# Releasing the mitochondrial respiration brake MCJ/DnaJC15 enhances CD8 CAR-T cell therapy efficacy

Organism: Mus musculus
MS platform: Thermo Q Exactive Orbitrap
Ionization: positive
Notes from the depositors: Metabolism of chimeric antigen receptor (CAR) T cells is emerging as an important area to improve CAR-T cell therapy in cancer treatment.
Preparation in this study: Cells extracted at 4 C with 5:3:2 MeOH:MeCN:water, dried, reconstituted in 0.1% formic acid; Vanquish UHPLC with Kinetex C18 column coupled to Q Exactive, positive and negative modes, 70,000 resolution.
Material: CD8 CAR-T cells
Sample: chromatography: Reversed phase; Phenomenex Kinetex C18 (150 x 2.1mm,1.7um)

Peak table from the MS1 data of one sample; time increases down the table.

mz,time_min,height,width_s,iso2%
334.222,1.79,2.0e5,2,-
245.186,1.79,1.6e5,2,-
209.138,1.79,1.5e5,2,-
368.147,1.79,1.3e5,2,-
398.194,1.79,1.2e5,2,-
223.118,1.79,1.2e5,1,-
551.257,1.79,1.1e5,1,-
304.212,1.79,1.1e5,2,-
371.228,1.79,1.1e5,2,-
246.206,1.79,9.2e4,1,-
184.604,1.79,8.4e4,2,-
227.175,1.79,6.6e4,2,-
143.107,1.79,4.4e4,3,-
353.116,1.79,3.9e5,2,-
432.280,1.79,3.6e5,2,-
225.110,1.79,1.5e5,3,-
544.538,1.79,1.4e5,2,-
423.498,1.79,1.4e5,2,-
393.212,1.79,9.0e4,2,-
402.233,1.79,7.6e4,2,-
426.189,1.79,6.3e4,2,-
240.144,1.79,6.2e4,1,-
215.089,1.79,5.8e4,3,-
380.147,1.79,5.1e4,1,-
196.094,1.80,3.4e5,2,-
476.307,1.80,2.2e5,2,-
370.163,1.80,2.1e5,2,-
156.102,1.80,2.1e5,2,-
598.317,1.80,6.3e4,1,-
437.236,1.80,5.3e4,1,-
789.868,1.80,5.0e5,2,-
138.055,1.80,2.1e5,2,-
381.100,1.80,1.8e5,1,-
520.333,1.80,1.7e5,2,-
648.511,1.80,1.7e5,1,-
279.170,1.80,1.5e5,2,-
90.008,1.80,1.4e5,3,-
160.133,1.80,1.2e5,2,-
438.189,1.80,1.0e5,2,-
648.344,1.80,9.0e4,2,-
571.319,1.80,8.7e4,1,-
815.514,1.80,7.9e4,2,-
350.207,1.80,7.3e4,2,-
416.095,1.80,7.2e4,1,-
83.777,1.80,7.0e4,1,-
336.238,1.80,6.6e4,2,-
230.096,1.80,4.7e4,1,-
276.126,1.80,1.0e6,2,-
318.228,1.80,4.5e5,2,-
412.210,1.80,2.0e5,2,-
174.112,1.80,1.8e5,3,-
257.099,1.80,1.5e5,2,-
564.359,1.80,1.2e5,2,-
575.130,1.80,1.2e5,2,-
357.088,1.80,1.1e5,2,-
857.571,1.80,1.1e5,2,-
284.170,1.80,9.9e4,2,-
160.043,1.80,9.5e4,2,-
289.162,1.80,9.4e4,2,-
797.416,1.80,9.1e4,2,-
267.180,1.80,8.4e4,2,-
654.859,1.80,7.5e4,2,-
714.560,1.80,7.4e4,2,-
240.045,1.80,6.7e4,1,-
289.126,1.80,6.5e4,1,-
245.096,1.80,6.5e4,2,-
714.726,1.80,6.5e4,1,-
239.089,1.80,6.4e4,3,-
348.238,1.80,6.3e4,1,-
281.100,1.80,5.4e4,5,-
436.173,1.80,5.3e4,2,-
199.097,1.80,5.1e4,3,-
69.994,1.80,4.7e4,4,-
452.205,1.80,4.3e4,3,-
114.092,1.81,9.5e5,2,-
112.520,1.81,2.3e5,3,-
797.273,1.81,1.1e5,2,-
797.558,1.81,9.8e4,2,-
84.081,1.81,9.1e4,3,-
126.972,1.81,8.5e4,10,-
159.084,1.81,7.2e4,4,-
129.055,1.81,6.6e4,4,-
155.070,1.81,6.1e4,11,-
139.075,1.81,4.6e4,10,-
173.081,1.81,4.6e4,6,-
462.191,1.81,1.9e5,2,-
241.204,1.81,1.6e5,2,-
260.186,1.81,1.0e5,2,-
912.703,1.81,8.7e4,2,-
424.210,1.81,8.7e4,2,-
328.197,1.81,8.7e4,2,-
297.131,1.81,7.3e4,4,-
911.317,1.81,7.1e4,3,-
379.249,1.81,6.1e4,2,-
241.104,1.81,5.9e4,2,-
369.352,1.81,4.3e4,6,-
193.143,1.82,8.7e5,2,-
459.257,1.82,2.0e5,2,-
846.438,1.82,1.9e5,2,-
846.222,1.82,1.8e5,1,-
117.091,1.82,1.6e5,3,-
158.118,1.82,1.4e5,2,-
911.548,1.82,1.3e5,2,-
180.099,1.82,1.3e5,2,-
846.580,1.82,1.3e5,2,-
911.394,1.82,1.2e5,2,-
229.105,1.82,1.2e5,4,-
846.151,1.82,1.1e5,2,-
112.518,1.82,1.0e5,4,-
187.096,1.82,1.0e5,4,-
911.240,1.82,9.4e4,2,-
911.625,1.82,8.9e4,2,-
189.149,1.82,8.3e4,2,-
549.184,1.82,8.0e4,2,-
182.962,1.82,5.3e4,9,-
188.128,1.82,9.3e5,2,-
213.110,1.82,4.8e5,2,-
183.102,1.82,2.5e5,4,-
238.201,1.82,2.3e5,2,-
332.243,1.82,2.0e5,2,-
790.076,1.82,1.8e5,3,-
223.094,1.82,1.5e5,3,-
149.023,1.82,1.5e5,2,-
846.295,1.82,1.5e5,2,-
171.138,1.82,1.3e5,2,-
790.008,1.82,1.3e5,2,-
191.128,1.82,1.2e5,2,-
100.014,1.82,1.1e5,14,-
233.186,1.82,7.5e4,2,-
526.242,1.82,7.3e4,7,-
152.107,1.82,7.2e4,1,-
337.126,1.82,6.2e4,6,-
181.086,1.82,4.4e4,5,-
528.257,1.82,4.3e4,2,-
129.091,1.82,4.1e4,2,-
180.066,1.83,2.6e5,2,-
102.536,1.83,2.0e5,10,-
528.293,1.83,1.8e5,2,-
515.170,1.83,1.6e5,2,-
153.091,1.83,1.3e5,9,-
616.273,1.83,1.2e5,3,-
101.509,1.83,1.2e5,7,-
846.509,1.83,1.0e5,4,-
490.323,1.83,8.6e4,1,-
227.089,1.83,7.5e4,2,-
108.518,1.83,6.0e4,9,-
139.018,1.83,5.7e4,5,-
101.012,1.83,5.5e4,3,-
460.275,1.83,5.5e4,1,-
175.090,1.83,5.5e4,6,-
463.194,1.83,5.3e4,2,-
131.904,1.83,5.2e4,4,-
185.081,1.83,5.0e4,8,-
125.060,1.83,4.8e4,4,-
131.118,1.83,3.9e4,2,-
516.201,1.83,3.8e4,2,-
259.152,1.83,9.1e5,2,-
100.510,1.83,8.8e5,15,-
237.170,1.83,8.5e5,2,10
84.044,1.83,1.6e5,16,-
269.172,1.83,1.5e5,2,-
846.365,1.83,1.4e5,2,-
258.131,1.83,1.2e5,2,-
600.279,1.83,1.1e5,4,-
211.169,1.83,9.5e4,2,-
167.999,1.83,8.9e4,9,-
596.247,1.83,8.9e4,5,-
282.227,1.83,8.8e4,2,-
599.266,1.83,8.6e4,5,-
930.151,1.83,7.9e4,2,-
534.349,1.83,7.8e4,2,-
149.988,1.83,6.2e4,9,-
94.547,1.83,5.5e4,3,-
133.975,1.83,5.4e4,6,-
438.225,1.83,4.9e4,2,-
91.505,1.84,5.4e5,13,-
182.190,1.84,2.5e5,2,-
218.211,1.84,1.2e5,2,-
171.100,1.84,9.7e4,4,-
570.341,1.84,8.3e4,2,-
351.225,1.84,7.7e4,2,-
273.131,1.84,7.1e4,2,-
364.242,1.84,6.7e4,3,-
510.247,1.84,5.8e4,3,-
632.268,1.84,5.5e4,3,-
630.253,1.84,5.4e4,4,-
104.031,1.84,5.3e4,5,-
157.086,1.84,5.2e4,11,-
327.217,1.84,5.0e4,2,-
612.242,1.84,4.7e4,2,-
584.284,1.84,3.3e5,4,-
213.142,1.84,3.2e5,3,-
544.289,1.84,1.8e5,3,-
295.115,1.84,1.2e5,4,-
95.044,1.84,9.2e4,10,-
281.136,1.84,5.2e4,2,-
353.157,1.84,5.0e4,2,-
408.270,1.84,4.7e4,2,-
137.988,1.84,3.8e4,4,-
194.081,1.84,8.9e5,2,-
385.220,1.84,3.5e5,4,-
482.142,1.84,1.1e5,2,-
116.524,1.84,9.9e4,12,-
119.528,1.84,9.5e4,14,-
341.243,1.84,8.9e4,2,-
518.335,1.84,7.4e4,1,-
346.259,1.84,7.3e4,2,-
381.236,1.84,5.9e4,2,-
606.267,1.84,5.6e4,4,-
386.256,1.84,5.1e4,2,-
512.262,1.84,5.0e4,2,-
552.257,1.84,4.7e4,4,-
363.238,1.85,2.9e5,3,-
227.128,1.85,2.4e5,3,-
582.268,1.85,2.0e5,4,-
249.110,1.85,1.8e5,2,-
614.258,1.85,1.0e5,4,-
209.078,1.85,6.8e4,4,-
624.279,1.85,6.2e4,5,-
120.526,1.85,4.3e4,5,-
329.243,1.85,4.2e4,2,-
245.136,1.85,7.9e5,2,-
223.154,1.85,5.6e5,2,-
268.212,1.85,3.1e5,2,-
195.993,1.85,2.3e5,14,-
119.014,1.85,1.7e5,12,-
331.205,1.85,1.6e5,2,-
279.076,1.85,1.5e5,1,-
586.335,1.85,9.4e4,2,-
184.133,1.85,8.6e4,2,-
283.115,1.85,8.1e4,5,-
526.278,1.85,7.7e4,2,-
405.239,1.85,7.2e4,13,-
224.126,1.85,6.7e4,2,-
255.120,1.85,5.8e4,2,-
305.136,1.85,5.7e4,4,-
622.263,1.85,5.5e4,5,-
197.081,1.85,5.3e4,4,-
628.346,1.85,4.9e4,3,-
199.096,1.85,4.5e4,2,-
291.195,1.85,4.4e4,2,-
94.045,1.86,7.0e5,13,-
284.207,1.86,6.5e5,2,-
300.278,1.86,3.5e5,4,-
122.547,1.86,2.2e5,9,-
580.252,1.86,1.8e5,4,-
114.017,1.86,1.6e5,7,-
568.289,1.86,1.5e5,5,-
564.257,1.86,1.4e5,5,-
200.855,1.86,1.4e5,3,-
257.168,1.86,1.3e5,4,-
289.162,1.86,1.2e5,2,-
426.218,1.86,9.9e4,45,-
174.957,1.86,9.5e4,8,-
267.180,1.86,9.5e4,2,-
265.105,1.86,8.7e4,3,-
626.331,1.86,7.3e4,4,-
313.162,1.86,7.0e4,3,-
626.294,1.86,6.1e4,7,-
612.315,1.86,5.9e4,4,-
622.299,1.86,5.5e4,4,-
155.993,1.86,4.7e4,2,-
181.988,1.86,4.1e4,2,-
318.191,1.86,3.8e4,2,-
263.089,1.86,3.7e4,1,-
172.133,1.86,1.0e6,2,-
194.115,1.86,6.5e5,2,-
115.964,1.86,5.8e5,9,-
223.988,1.86,3.6e5,32,-
158.986,1.86,3.0e5,11,-
341.157,1.86,9.1e4,5,-
92.504,1.86,8.8e4,8,-
321.131,1.86,7.3e4,7,-
247.154,1.86,5.6e4,2,-
624.315,1.86,5.6e4,3,-
260.149,1.86,5.4e4,2,-
127.075,1.86,4.7e4,4,-
114.055,1.86,4.3e4,2,-
174.953,1.86,3.8e4,4,-
596.320,1.86,3.6e4,1,-
169.086,1.87,4.4e5,3,-
598.263,1.87,2.6e5,6,-
155.107,1.87,1.8e5,4,-
287.146,1.87,1.5e5,4,-
375.098,1.87,1.1e5,1,-
271.115,1.87,1.0e5,6,-
225.535,1.87,9.3e4,2,-
191.115,1.87,8.3e4,1,-
76.039,1.87,8.2e4,6,-
608.284,1.87,8.2e4,7,-
169.134,1.87,8.2e4,2,-
323.146,1.87,7.7e4,8,-
94.546,1.87,7.2e4,7,-
311.146,1.87,6.9e4,6,-
217.191,1.87,6.8e4,2,-
142.991,1.87,4.7e4,5,-
568.325,1.87,4.5e4,2,-
211.097,1.87,4.4e4,3,-
111.522,1.87,8.3e5,12,-
117.960,1.87,2.5e5,9,-
295.212,1.87,1.7e5,3,-
256.170,1.87,1.4e5,2,-
640.310,1.87,7.2e4,5,-
610.299,1.87,7.0e4,4,-
610.336,1.87,6.8e4,8,-
302.145,1.87,6.1e4,2,-
143.107,1.87,5.8e4,4,-
151.075,1.87,5.7e4,13,-
101.060,1.87,5.4e4,4,-
157.988,1.87,4.6e4,6,-
606.305,1.87,4.5e4,1,-
119.957,1.87,4.2e4,2,-
200.521,1.88,3.4e5,4,-
445.766,1.88,3.2e5,7,-
109.522,1.88,2.5e5,16,-
213.146,1.88,1.3e5,1,-
317.193,1.88,1.2e5,3,-
296.243,1.88,1.2e5,3,-
131.974,1.88,1.1e5,9,-
167.086,1.88,9.7e4,2,-
173.117,1.88,8.9e4,3,-
214.123,1.88,8.5e4,2,-
312.238,1.88,8.3e4,3,-
323.095,1.88,7.4e4,2,-
392.527,1.88,7.0e4,3,-
242.100,1.88,7.0e4,2,-
214.196,1.88,6.3e4,4,-
471.782,1.88,5.2e4,5,-
264.121,1.88,4.2e4,4,-
355.064,1.88,6.5e5,2,-
381.112,1.88,5.1e5,2,-
272.165,1.88,2.1e5,1,-
90.008,1.88,1.9e5,2,-
142.510,1.88,1.1e5,1,-
244.215,1.88,8.1e4,4,-
325.162,1.88,7.9e4,6,-
235.094,1.88,7.7e4,4,-
318.140,1.88,6.5e4,2,-
78.999,1.88,6.1e4,5,-
365.241,1.88,5.7e4,2,-
113.519,1.88,5.6e4,5,-
295.152,1.88,4.9e4,4,-
92.006,1.88,4.7e4,3,-
137.096,1.88,4.0e4,1,-
156.991,1.89,6.4e5,10,-
271.151,1.89,3.5e5,2,-
566.273,1.89,3.0e5,9,-
160.043,1.89,2.3e5,2,-
441.246,1.89,2.1e5,4,-
458.774,1.89,1.9e5,5,-
137.133,1.89,1.9e5,3,-
89.008,1.89,1.5e5,16,-
264.181,1.89,1.3e5,2,-
231.159,1.89,1.0e5,2,-
249.170,1.89,1.0e5,3,-
143.959,1.89,9.8e4,13,-
592.289,1.89,8.3e4,6,-
102.055,1.89,8.1e4,11,-
594.304,1.89,8.0e4,8,-
303.058,1.89,7.9e4,13,-
176.071,1.89,7.1e4,2,-
201.112,1.89,6.9e4,7,-
383.204,1.89,6.4e4,7,-
403.094,1.89,6.3e4,1,-
465.782,1.89,5.9e4,5,-
307.152,1.89,5.9e4,8,-
578.309,1.89,5.1e4,3,-
160.984,1.89,4.9e4,5,-
320.132,1.89,4.8e4,1,-
284.058,1.89,4.6e4,2,-
258.170,1.89,4.0e4,2,-
113.964,1.89,1.0e6,16,-
184.986,1.89,8.6e5,12,-
241.105,1.89,6.5e5,2,-
139.988,1.89,4.0e5,12,-
219.123,1.89,2.7e5,3,-
113.060,1.89,2.4e5,3,-
236.149,1.89,1.6e5,2,-
99.014,1.89,1.6e5,7,-
446.268,1.89,1.5e5,8,-
459.782,1.89,1.4e5,8,-
269.136,1.89,1.0e5,6,-
140.996,1.89,1.0e5,12,-
238.141,1.89,9.7e4,2,-
165.991,1.89,8.6e4,12,-
91.009,1.89,8.5e4,11,-
332.155,1.89,7.8e4,2,-
178.991,1.89,7.0e4,13,-
128.071,1.89,6.1e4,6,-
401.253,1.89,5.7e4,3,-
339.141,1.89,5.2e4,9,-
230.139,1.89,5.0e4,4,-
224.989,1.89,4.6e4,5,-
285.131,1.89,2.3e5,2,-
280.175,1.89,1.8e5,2,-
198.149,1.89,1.4e5,1,-
172.956,1.89,1.2e5,9,-
478.790,1.89,1.1e5,6,-
98.014,1.89,1.0e5,21,-
216.159,1.89,8.5e4,2,-
